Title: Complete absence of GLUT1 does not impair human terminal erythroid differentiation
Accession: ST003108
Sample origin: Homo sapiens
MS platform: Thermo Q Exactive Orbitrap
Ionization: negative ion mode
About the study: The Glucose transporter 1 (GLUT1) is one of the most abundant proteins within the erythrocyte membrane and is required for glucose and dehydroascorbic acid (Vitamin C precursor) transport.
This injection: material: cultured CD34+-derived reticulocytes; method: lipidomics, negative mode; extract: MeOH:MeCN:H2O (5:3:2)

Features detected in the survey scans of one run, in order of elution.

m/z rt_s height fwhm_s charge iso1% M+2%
814.5607 196 2.3e6 4 1 47 -
761.5816 197 2.6e7 4 1 47 12
838.5594 197 6.8e6 7 1 49 -
764.5522 197 3.5e6 4 1 44 -
736.4927 197 2.9e6 5 1 41 -
786.5074 197 2.5e6 4 1 53 -
687.5426 197 1.6e6 4 1 41 -
737.5370 197 1.4e6 4 - - -
888.5751 197 9.4e5 5 1 50 -
313.0784 197 8.6e5 5 - - -
141.0157 197 5.6e5 26 - - -
913.5803 197 3.3e5 5 1 90 -
453.3950 197 2.0e5 5 - - -
938.5470 197 1.7e5 5 - - -
864.5759 198 5.2e6 6 1 54 -
1254.7668 198 2.9e6 4 - - -
915.5988 198 2.4e6 4 1 64 22
1191.7703 198 1.6e6 4 1 71 -
712.4921 198 6.5e5 5 1 46 -
890.5909 198 5.5e5 6 1 58 -
724.4935 198 4.6e5 5 - - -
593.1223 198 3.8e5 5 1 55 -
297.0470 198 3.0e5 14 - - -
549.5254 198 2.6e5 5 1 30 -
852.5737 198 2.3e5 7 - - -
1207.7663 198 1.9e5 7 1 85 -
776.5463 198 1.8e5 4 - - -
290.9688 198 1.7e5 19 - - -
686.4765 198 1.7e5 5 - - -
840.5756 199 6.7e7 5 1 51 22
816.5760 199 5.6e7 4 1 50 -
762.5081 199 9.7e6 5 1 48 -
843.5503 199 2.7e6 5 1 53 -
819.5502 199 2.2e6 4 1 47 -
742.5388 199 1.6e6 4 1 41 -
473.3848 199 1.4e6 18 - - -
826.5606 199 1.1e6 7 1 68 -
922.5794 199 1.0e6 5 1 57 -
802.5607 199 9.2e5 7 1 57 -
817.5383 199 8.4e5 5 - - -
793.5339 199 7.3e5 5 1 70 31
1189.7559 199 6.5e5 6 1 92 -
353.3423 199 5.2e5 5 - - -
593.3729 199 3.8e5 16 1 36 13
1253.7552 199 2.6e5 4 - - -
794.5701 199 1.8e5 7 1 74 -
738.5080 201 6.0e7 4 1 46 12
866.5911 201 7.5e6 5 1 51 -
533.4061 201 2.7e6 18 - - -
788.5230 201 2.3e6 5 1 50 -
870.5696 201 1.8e5 5 - - -
764.5232 202 2.3e7 5 1 47 -
714.5080 202 2.2e6 4 - - -
824.5809 202 2.1e6 4 1 46 -
746.5133 202 2.0e6 5 1 49 -
854.5910 202 2.0e6 6 1 54 21
165.0398 202 9.7e5 12 - - -
830.5929 202 9.6e5 4 1 53 -
892.6072 202 8.1e5 6 1 52 -
814.5381 202 6.3e5 5 - - -
149.0084 202 5.2e5 9 - - -
827.5190 202 3.1e5 4 - - -
826.5964 203 4.7e6 5 1 50 -
850.5966 203 3.0e6 5 1 51 -
790.5385 203 2.8e6 6 1 48 -
772.5285 203 2.3e6 5 1 52 -
1173.7608 203 2.0e6 4 - - -
367.3578 203 1.3e6 5 - - -
795.5490 203 9.7e5 5 1 69 28
752.5227 203 9.6e5 5 - - -
876.6124 203 7.8e5 6 1 66 -
805.5781 203 6.1e5 7 - - -
800.5813 203 4.7e5 4 1 63 -
789.6126 203 4.1e5 5 - - -
829.5732 203 3.1e5 7 - - -
818.5916 204 6.1e7 5 1 48 14
868.6070 204 1.5e7 5 1 53 20
852.6121 204 1.2e7 5 1 53 -
722.5130 204 9.5e6 5 - - -
1175.7758 204 6.5e6 5 - - -
821.5656 204 2.6e6 5 1 45 14
1177.7830 204 2.2e6 4 - - -
1238.7719 204 1.5e6 7 - - -
744.5536 204 1.4e6 6 - - -
724.5233 204 1.3e6 4 1 26 -
900.5941 204 9.9e5 6 1 60 -
287.9945 204 5.8e5 89 - - -
250.1445 204 3.2e5 5 - - -
828.5707 204 3.2e5 14 - - -
838.5970 204 2.3e5 5 - - -
748.5285 206 2.2e7 4 1 47 -
844.6069 206 1.0e7 3 - - -
716.5236 206 3.6e6 5 - - -
223.0278 206 2.2e6 15 1 3 10
894.6228 206 1.2e6 5 1 52 -
871.5814 206 1.0e6 5 1 55 27
239.0593 206 1.0e6 15 - - -
534.4088 206 1.0e6 18 1 23 -
596.5260 206 8.1e5 3 - - -
847.5814 206 7.6e5 5 1 50 -
305.1973 206 6.2e5 22 1 12 7
841.6457 206 4.6e5 5 - - -
474.3876 206 4.5e5 18 - - -
547.4219 206 3.6e5 17 1 42 -
718.5328 206 3.6e5 5 - - -
224.0269 206 3.5e5 10 - - -
950.6110 206 3.4e5 4 1 44 -
840.6127 206 3.0e5 4 - - -
381.3735 206 2.8e5 5 1 34 -
617.4825 206 2.2e5 27 1 48 -
766.5389 207 2.0e7 6 1 49 13
774.5442 207 3.3e6 7 1 50 -
792.5539 207 2.7e6 4 1 50 -
867.6606 207 2.0e6 4 1 51 -
878.6280 207 1.8e6 6 1 53 -
832.6079 207 1.3e6 4 1 47 20
742.5390 207 1.2e6 4 - - -
802.5975 207 9.4e5 7 1 48 -
736.5285 207 6.0e5 4 - - -
829.5347 207 4.7e5 4 1 76 -
848.5422 207 4.7e5 4 - - -
800.5597 207 2.4e5 3 - - -
881.6030 207 2.1e5 5 1 68 -
804.6128 208 4.9e6 5 - - -
854.6274 208 4.6e6 5 1 54 14
828.6109 208 1.1e6 8 1 50 -
807.5874 208 6.4e5 4 1 50 16
893.6766 208 3.8e5 4 1 64 -
762.5448 208 2.4e5 4 - - -
750.5445 209 1.4e7 4 1 46 18
776.5600 209 7.1e6 4 1 50 -
830.6281 209 3.4e6 4 1 50 -
880.6436 209 2.6e6 5 1 56 -
896.6390 209 1.2e6 4 1 49 18
857.6027 209 7.3e5 5 1 49 -
813.5407 209 4.5e5 4 - - -
883.6185 209 3.8e5 5 1 46 -
832.5484 209 3.6e5 4 1 44 -
806.5822 209 2.4e5 10 - - -
846.6238 210 4.2e6 3 1 47 13
794.5723 210 1.9e6 3 1 51 14
726.5449 210 1.3e6 3 1 43 -
843.6601 210 6.8e5 4 1 45 -
849.5980 210 4.8e5 4 - - -
835.5241 210 2.0e5 5 - - -
395.3894 210 2.0e5 4 1 35 -
823.5815 210 1.8e5 3 - - -
858.5640 210 1.7e5 4 1 50 -
869.6760 210 3.8e6 3 1 54 -
906.6600 210 4.7e5 4 1 56 -
764.5601 210 3.4e5 4 1 44 28
802.5747 210 3.3e5 3 1 52 -
744.5556 210 3.2e5 3 1 46 -
872.6503 211 9.1e5 3 1 58 -
845.6341 211 4.6e5 2 - - -
895.6921 211 6.2e5 3 1 53 -
882.6590 212 7.2e5 3 1 48 13
885.6342 212 2.0e5 4 1 47 14
778.5762 213 4.2e6 3 1 49 24
832.6437 213 2.0e5 3 1 48 -
728.5607 213 2.1e5 3 1 50 -
908.6759 213 3.9e5 3 1 54 14
871.6917 214 1.3e6 3 1 55 15
874.6660 214 4.2e5 3 1 52 15
847.6493 214 2.4e5 3 1 61 41
702.6027 214 4.1e5 3 1 40 -
705.5793 214 3.3e5 2 1 42 -
934.6921 214 2.0e5 2 1 59 -
704.6212 217 4.1e5 3 1 50 -
707.5956 217 3.7e5 3 1 50 -
680.5766 217 1.7e5 3 1 63 36
843.5513 218 1.7e5 16 - - -
701.5951 229 5.4e5 16 - - -
715.6109 229 2.1e5 21 - - -
163.8394 256 4.0e5 62 - - -
389.3096 257 1.4e6 68 1 26 4
162.8416 257 2.6e5 53 - - -
165.8365 258 4.1e5 60 - - -
164.8387 259 2.5e5 53 - - -
411.1583 259 4.2e5 62 1 24 33
509.3623 260 1.8e5 64 1 36 -
198.9071 263 1.8e5 62 - - -
477.2497 271 3.6e5 75 - - -
436.2061 272 3.4e5 74 - - -
435.2027 275 1.3e6 75 - - -
525.2499 275 3.1e5 73 - - -
225.9264 282 3.5e5 62 - - -
209.9486 282 2.9e6 48 1 12 14
189.8608 283 2.8e5 63 - - -
182.9294 283 1.9e5 46 1 14 46
243.8992 283 1.7e6 29 - - -
245.8947 283 6.9e5 29 1 3 12
216.8800 283 4.0e5 52 - - -
240.9695 283 2.7e5 47 1 8 54
218.8762 283 2.3e5 51 - - -
191.8576 283 2.2e5 59 - - -
217.0027 284 1.8e6 4 1 6 1
170.8324 284 5.8e5 4 1 5 56
168.8354 284 3.4e5 4 - - -
192.9581 284 1.8e5 3 - - -
234.9757 284 1.4e6 6 1 6 39
201.0250 284 8.4e5 4 1 11 16
158.9745 285 1.8e6 12 1 3 1
159.9747 285 2.1e5 10 1 10 -
141.0158 285 2.5e6 9 1 5 1
305.0235 285 1.9e5 3 1 10 -
143.9904 285 1.9e5 3 - - -
243.9530 285 1.9e5 9 - - -
223.0199 285 2.0e5 3 - - -
198.8967 287 4.6e5 3 - - -
200.8923 287 3.5e5 4 - - -
276.8746 287 4.8e5 4 - - -
378.2417 288 3.7e5 6 1 19 -
810.5300 289 2.0e5 6 1 54 16
